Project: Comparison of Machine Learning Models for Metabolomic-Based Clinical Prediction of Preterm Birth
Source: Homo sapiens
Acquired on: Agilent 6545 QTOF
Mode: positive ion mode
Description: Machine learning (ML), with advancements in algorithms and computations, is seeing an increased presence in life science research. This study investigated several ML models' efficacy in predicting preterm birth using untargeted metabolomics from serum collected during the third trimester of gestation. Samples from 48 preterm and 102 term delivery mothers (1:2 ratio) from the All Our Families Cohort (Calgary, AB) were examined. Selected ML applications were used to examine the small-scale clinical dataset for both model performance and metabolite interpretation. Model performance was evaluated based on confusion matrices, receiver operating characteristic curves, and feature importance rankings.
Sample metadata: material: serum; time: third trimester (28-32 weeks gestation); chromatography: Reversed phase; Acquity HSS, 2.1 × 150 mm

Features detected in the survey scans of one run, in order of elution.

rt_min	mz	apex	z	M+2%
6.21	264.156	6.9e2	-	-
6.22	477.265	1.1e3	-	-
6.22	318.130	6.8e2	-	-
6.23	312.178	6.9e2	-	-
6.24	361.218	8.6e2	-	-
6.24	325.161	6.6e2	-	-
6.25	434.247	6.6e2	-	-
6.25	302.231	6.7e2	-	-
6.26	305.134	1.3e3	-	-
6.26	521.291	9.5e2	-	-
6.27	221.114	3.6e3	1	-
6.27	341.192	1.8e3	1	-
6.28	237.109	2.3e3	1	-
6.28	180.048	1.3e3	-	-
6.28	205.131	6.2e2	-	-
6.30	144.138	3.8e3	1	-
6.30	205.083	1.8e3	-	-
6.31	264.156	1.1e3	-	-
6.31	355.171	9.3e2	-	-
6.31	417.244	8.7e2	-	-
6.32	639.391	4.1e3	-	-
6.33	267.120	3.3e3	-	-
6.33	303.119	3.0e3	1	-
6.33	461.270	7.8e2	-	-
6.33	255.120	3.1e3	1	-
6.33	105.033	8.5e2	-	-
6.34	242.174	1.0e3	-	-
6.34	303.083	9.9e2	-	-
6.34	223.093	1.4e3	-	-
6.34	640.393	1.0e3	-	-
6.34	285.166	9.4e2	-	-
6.34	247.093	7.6e2	-	-
6.34	326.981	7.1e2	-	-
6.35	341.156	2.5e3	1	-
6.35	565.317	9.4e2	-	-
6.35	179.104	6.9e2	-	-
6.35	217.080	6.3e2	-	-
6.35	499.249	3.1e3	1	-
6.35	261.109	2.4e3	1	-
6.36	353.203	1.8e3	-	-
6.36	139.111	6.3e2	-	-
6.36	363.215	2.5e3	1	-
6.36	323.145	7.4e2	-	-
6.37	683.417	2.0e3	1	-
6.38	399.176	1.2e3	1	-
6.38	299.145	6.8e2	-	-
6.39	222.146	3.9e3	1	-
6.39	209.115	3.2e3	1	-
6.39	208.074	2.1e3	2	-
6.39	235.093	1.8e3	-	-
6.39	279.156	8.6e2	-	-
6.39	212.164	6.3e2	-	-
6.39	230.174	6.2e2	-	-
6.40	252.156	3.0e3	1	-
6.41	609.343	8.4e2	1	-
6.42	375.216	2.3e3	2	-
6.42	177.007	6.2e2	-	-
6.43	727.443	9.7e2	1	-
6.44	252.122	1.9e3	-	-
6.45	653.369	7.2e2	-	-
6.45	505.296	7.0e2	-	-
6.45	134.096	2.8e3	1	-
6.45	329.156	6.0e2	-	-
6.46	243.156	3.1e3	-	-
6.46	293.135	2.0e3	-	-
6.46	389.249	1.8e3	1	-
6.46	277.140	1.5e3	-	-
6.46	122.096	1.2e3	-	-
6.46	771.468	6.9e2	-	-
6.47	397.229	1.8e3	2	-
6.47	195.099	1.0e3	-	-
6.47	309.129	9.9e2	-	-
6.47	549.322	6.5e2	-	-
6.48	433.275	2.2e3	1	-
6.49	246.242	2.1e3	-	-
6.49	419.242	1.6e3	-	-
6.50	340.208	3.3e3	1	-
6.50	419.744	7.7e2	-	-
6.52	192.107	7.7e2	-	-
6.52	339.176	1.8e3	1	-
6.53	238.177	4.0e3	1	-
6.54	441.255	1.3e3	2	-
6.54	214.143	7.8e2	-	-
6.54	477.302	3.6e3	1	-
6.55	219.174	1.3e3	-	-
6.56	287.182	1.3e3	-	-
6.56	219.097	6.6e2	-	-
6.57	521.328	4.7e3	-	-
6.57	178.099	2.4e3	1	-
6.57	237.145	1.9e3	1	-
6.57	291.119	7.5e2	-	-
6.58	235.094	7.0e2	-	-
6.58	382.205	6.4e2	-	-
6.58	121.089	2.1e3	-	-
6.59	205.121	7.6e2	-	-
6.60	404.218	7.1e2	2	-
6.60	522.331	1.1e3	-	-
6.60	277.176	6.0e2	-	-
6.61	122.096	1.0e3	-	-
6.61	463.268	9.2e2	2	-
6.61	295.150	3.7e3	1	-
6.61	267.119	1.7e3	1	-
6.61	263.124	1.4e3	-	-
6.61	485.281	6.7e2	-	-
6.62	233.114	3.3e3	-	-
6.62	369.187	7.2e2	-	-
6.62	426.232	6.0e2	-	-
6.63	170.575	2.9e3	2	-
6.63	150.062	1.1e3	-	-
6.63	299.116	1.0e3	-	-
6.63	171.138	1.0e3	-	-
6.63	213.043	7.3e2	-	-
6.63	305.133	3.2e3	1	-
6.64	331.207	3.0e3	1	-
6.65	352.172	1.3e3	-	-
6.65	214.143	1.5e3	-	-
6.66	610.383	1.3e3	-	-
6.66	281.135	1.2e3	-	-
6.67	107.967	6.5e2	-	-
6.68	147.030	8.7e2	-	-
6.68	241.176	1.0e3	-	-
6.68	257.135	6.8e2	-	-
6.69	331.150	9.4e2	-	-
6.69	311.145	7.5e2	-	-
6.71	653.406	4.4e3	1	-
6.71	285.166	1.7e3	-	-
6.72	170.154	4.5e3	1	-
6.72	313.161	1.6e3	1	-
6.72	128.951	1.3e3	-	-
6.72	183.101	7.8e2	-	-
6.73	375.233	2.5e3	1	-
6.73	271.114	1.2e3	-	-
6.74	360.210	2.2e3	2	-
6.75	697.432	2.5e3	1	-
6.75	142.976	8.1e2	-	-
6.75	382.223	2.9e3	-	-
6.75	741.458	1.4e3	-	-
6.76	327.176	2.2e3	1	-
6.76	301.161	1.3e3	-	-
6.76	535.307	6.6e2	-	-
6.77	406.218	1.5e3	1	-
6.77	148.562	2.5e3	-	-
6.77	199.132	1.9e3	-	-
6.77	207.099	9.9e2	-	-
6.77	296.116	8.6e2	-	-
6.77	355.208	8.5e2	-	-
6.78	297.130	4.7e3	1	-
6.78	239.124	1.3e3	-	-
6.78	255.090	1.2e3	-	-
6.78	247.129	1.0e3	-	-
6.78	153.127	8.8e2	-	-
6.78	261.108	2.2e3	1	-
6.78	269.171	1.1e3	-	-
6.78	579.332	7.6e2	-	-
6.79	237.145	2.1e3	-	-
6.79	329.192	1.4e3	-	-
6.79	227.125	9.1e2	-	-
6.79	323.182	7.7e2	-	-
6.79	387.233	6.6e2	-	-
6.79	419.259	1.4e3	1	-
6.79	334.236	1.3e3	-	-
6.79	382.725	8.9e2	2	-
6.80	237.109	1.5e3	-	-
6.80	158.153	9.3e2	-	-
6.80	112.059	7.2e2	-	-
6.81	404.237	2.7e3	2	-
6.81	785.484	7.2e2	1	-
6.81	423.197	1.8e3	1	-
6.82	267.120	1.1e3	-	-
6.82	263.124	2.1e3	1	-
6.82	345.187	1.2e3	-	-
6.82	431.259	9.5e2	-	-
6.82	623.359	7.4e2	-	-
6.83	383.203	1.1e3	-	-
6.83	217.081	9.9e2	-	-
6.83	249.145	1.3e3	-	-
6.84	448.263	2.1e3	2	-
6.84	277.104	2.1e3	1	-
6.84	205.120	7.9e2	-	-
6.84	155.106	7.1e2	-	-
6.84	126.548	1.2e3	-	-
6.84	339.176	8.9e2	-	-
6.84	210.146	7.4e2	-	-
6.84	585.269	6.0e2	-	-
6.85	426.250	2.3e3	2	-
6.86	292.189	1.2e3	-	-
6.86	463.285	8.6e2	-	-
6.86	211.596	7.4e2	-	-
6.87	219.174	9.9e2	-	-
6.87	271.189	6.3e2	-	-
6.87	475.286	9.5e2	-	-
6.87	667.385	7.4e2	-	-
6.88	470.276	1.6e3	2	-
6.88	277.140	1.5e3	-	-
6.88	84.960	1.2e3	-	-
6.88	186.956	7.7e2	-	-
6.89	389.213	1.4e3	-	-
6.89	373.218	8.5e2	-	-
6.89	264.158	8.1e2	-	-
6.90	263.161	1.7e3	-	-
6.91	337.124	2.6e3	1	-
6.91	492.289	1.1e3	-	-
6.91	293.171	6.7e2	-	-
6.92	195.138	1.4e3	-	-
6.92	301.198	8.7e2	-	-
6.92	275.125	7.7e2	-	-
6.92	355.172	6.4e2	-	-
6.92	91.007	6.2e2	-	-
6.92	473.234	1.1e3	-	-
6.92	519.312	1.0e3	-	-
6.92	295.070	9.3e2	-	-
6.92	238.146	9.3e2	-	-
6.92	262.141	6.5e2	-	-
6.92	133.051	6.1e2	-	-
6.93	203.127	4.6e3	1	-
6.93	142.056	2.5e3	-	-
6.93	112.036	2.2e3	-	-
6.93	298.073	1.8e3	-	-
6.93	162.068	9.9e2	-	-
6.93	427.222	7.5e2	-	-
6.93	171.102	6.3e2	-	-
6.93	367.171	6.1e2	-	-
6.93	230.175	6.0e2	-	-
6.93	132.549	4.2e3	-	-
6.93	458.159	2.8e3	-	-
6.93	135.080	2.2e3	-	-
6.93	302.044	2.0e3	1	-
6.93	459.165	1.5e3	-	-
6.93	673.312	1.1e3	-	-
6.93	167.065	1.1e3	-	-
6.93	300.073	9.0e2	1	42
6.93	667.295	8.0e2	-	-
6.93	149.541	6.4e2	-	-
6.94	153.091	3.4e3	1	-
6.94	282.101	2.9e3	1	-
6.94	465.176	2.3e3	1	-
6.94	645.314	1.7e3	1	-
6.94	310.087	1.4e3	-	-
6.94	332.069	1.1e3	-	-
6.94	288.154	1.1e3	-	-
6.94	91.054	8.5e2	-	-
6.94	274.049	7.5e2	-	-
6.94	309.061	6.6e2	-	-
6.94	257.047	6.3e2	-	-
6.94	689.278	6.1e2	-	-
6.94	107.086	2.3e3	-	-
6.94	287.080	1.8e3	-	-
6.94	490.274	1.2e3	1	-
6.94	433.240	1.1e3	-	-
6.94	271.151	8.0e2	-	-
6.94	514.302	7.7e2	-	-
6.94	97.101	7.3e2	-	-
6.94	212.020	6.1e2	-	-
6.95	563.339	9.0e2	-	-
6.95	411.227	7.2e2	-	-
6.95	198.185	6.7e2	-	-
6.95	140.068	6.0e2	-	-
6.96	209.117	2.1e3	-	-
6.96	223.095	1.8e3	-	-
6.96	607.364	7.2e2	-	-
6.96	439.193	7.3e2	-	-
6.96	326.051	7.0e2	-	-
6.97	251.161	1.6e3	1	-
6.97	158.154	8.6e2	-	-
6.98	163.039	3.8e3	-	-
6.98	423.197	2.1e3	-	-
6.98	137.523	8.4e2	-	-
6.98	295.151	4.0e3	1	-
6.98	217.047	2.7e3	-	-
6.98	279.038	2.1e3	-	-
6.98	355.208	1.8e3	1	-
6.98	283.114	7.3e2	-	-
6.98	536.315	6.0e2	-	-
6.99	323.146	6.0e2	-	-
6.99	193.120	3.6e3	-	-
7.00	455.253	7.2e2	-	-
7.01	265.104	2.3e3	-	-
7.01	337.161	1.9e3	1	-
7.03	237.109	2.3e3	1	-
7.04	651.390	6.2e2	-	-
7.04	186.148	2.8e3	-	-
7.04	295.114	1.4e3	-	-
7.04	253.141	9.5e2	-	-
7.04	425.213	7.2e2	-	-
7.04	447.291	6.3e2	-	-
7.05	483.254	1.5e3	-	-
7.05	173.165	8.3e2	-	-
7.05	337.197	8.3e2	-	-
7.07	233.114	1.5e3	-	-
7.07	383.202	1.3e3	-	-
7.07	491.316	8.1e2	-	-
7.08	579.369	2.3e3	-	-
7.08	236.161	4.6e3	1	-
7.08	292.151	2.5e3	-	-
7.08	221.114	1.5e3	-	-
7.08	223.130	1.2e3	-	-
7.08	119.085	6.7e2	-	-
7.09	421.181	1.8e3	1	-
7.09	101.950	1.1e3	-	-
7.09	133.065	9.4e2	-	-
7.09	230.048	8.4e2	-	-
7.09	235.027	6.5e2	-	-
7.09	151.075	6.5e2	-	-
7.09	291.119	6.2e2	-	-
7.09	331.150	2.7e3	1	-
7.09	189.022	9.7e2	-	-
7.10	535.343	1.7e3	1	-
7.10	279.156	3.3e3	1	-
7.10	274.237	2.1e3	1	-
7.12	315.176	2.8e3	1	-
7.12	253.104	1.8e3	-	-
7.12	623.395	2.8e3	1	-
7.12	69.994	1.1e3	-	-
7.12	580.372	6.5e2	-	-
7.13	667.422	3.2e3	1	-
7.13	327.176	8.0e2	-	-
7.14	265.140	1.3e3	-	-
7.14	585.268	6.0e2	-	-
7.14	367.218	2.2e3	-	-
7.14	407.202	6.7e2	-	-
7.15	411.245	3.1e3	1	-
7.15	389.232	2.6e3	2	-
7.15	711.448	2.1e3	-	-
7.15	309.129	8.8e2	-	-
7.15	535.285	8.4e2	-	-
7.15	142.041	6.6e2	-	-
7.15	276.128	6.0e2	-	-
7.16	341.192	3.0e3	1	-
7.16	367.720	7.3e2	-	-
7.16	433.259	2.9e3	2	-
7.16	121.527	6.0e2	-	-
7.17	163.075	2.5e3	-	-
7.17	455.271	2.3e3	-	-
7.17	411.746	1.4e3	-	-
7.17	537.301	1.2e3	-	-
7.17	145.065	1.1e3	-	-
7.17	398.108	6.6e2	-	-
7.18	209.115	1.5e3	-	-
7.18	205.120	7.7e2	-	-
7.18	376.126	1.3e3	-	-
7.18	381.187	1.2e3	-	-
7.18	712.451	7.2e2	-	-
7.18	381.118	7.0e2	-	-
7.18	238.104	6.8e2	-	-
7.18	569.246	6.2e2	-	-
7.19	178.085	4.1e3	2	-
7.19	755.474	1.5e3	1	-
7.19	455.772	1.1e3	-	-
7.19	867.502	1.1e3	1	-
7.19	354.158	6.9e2	-	-
7.19	575.278	6.7e2	-	-
7.19	153.091	6.5e2	-	-
7.19	615.307	4.4e3	1	-
7.19	171.102	4.4e3	1	-
7.19	125.096	3.6e3	-	-
7.19	603.279	3.4e3	1	41
7.19	329.102	2.6e3	1	37
7.19	320.182	2.1e3	-	-
7.19	221.153	2.0e3	-	-
7.19	292.211	1.7e3	-	-
7.19	185.569	1.3e3	-	-
7.19	169.594	1.1e3	2	-
7.19	799.500	1.1e3	1	-
7.19	920.414	1.1e3	1	-
7.19	107.085	1.1e3	-	-
7.19	209.048	8.6e2	-	-
7.19	143.106	7.6e2	-	-
7.19	905.449	7.4e2	-	-
7.19	404.125	6.5e2	-	-
7.19	843.526	6.4e2	-	-
7.19	91.054	6.3e2	-	-
7.20	889.485	4.6e3	1	8
7.20	382.143	4.4e3	1	-
7.20	602.273	4.2e3	-	-
7.20	609.291	3.1e3	1	-
7.20	328.095	2.4e3	-	-
7.20	678.302	1.2e3	-	-
7.20	369.122	1.1e3	-	-
7.20	883.468	1.1e3	1	-
7.20	243.090	8.6e2	-	-
7.20	501.235	8.2e2	-	-
7.20	624.254	6.7e2	-	-
7.20	359.136	4.1e3	-	-
7.20	203.093	1.0e3	-	-
7.20	158.153	9.5e2	-	-
7.20	179.579	6.1e2	-	-
7.21	301.197	2.5e3	1	-
7.21	648.333	3.3e3	1	-
7.21	477.285	2.2e3	2	-
7.21	300.196	6.8e2	-	-
7.23	499.296	1.6e3	2	-
7.23	553.229	7.6e2	-	-
7.23	332.653	6.7e2	-	-
7.23	414.299	6.4e2	-	-
7.23	277.119	1.6e3	2	-
7.23	353.192	1.2e3	-	-
7.23	373.218	1.0e3	-	-
7.24	181.085	4.7e3	1	-
7.24	466.314	2.0e3	1	-
7.24	488.298	1.9e3	1	-
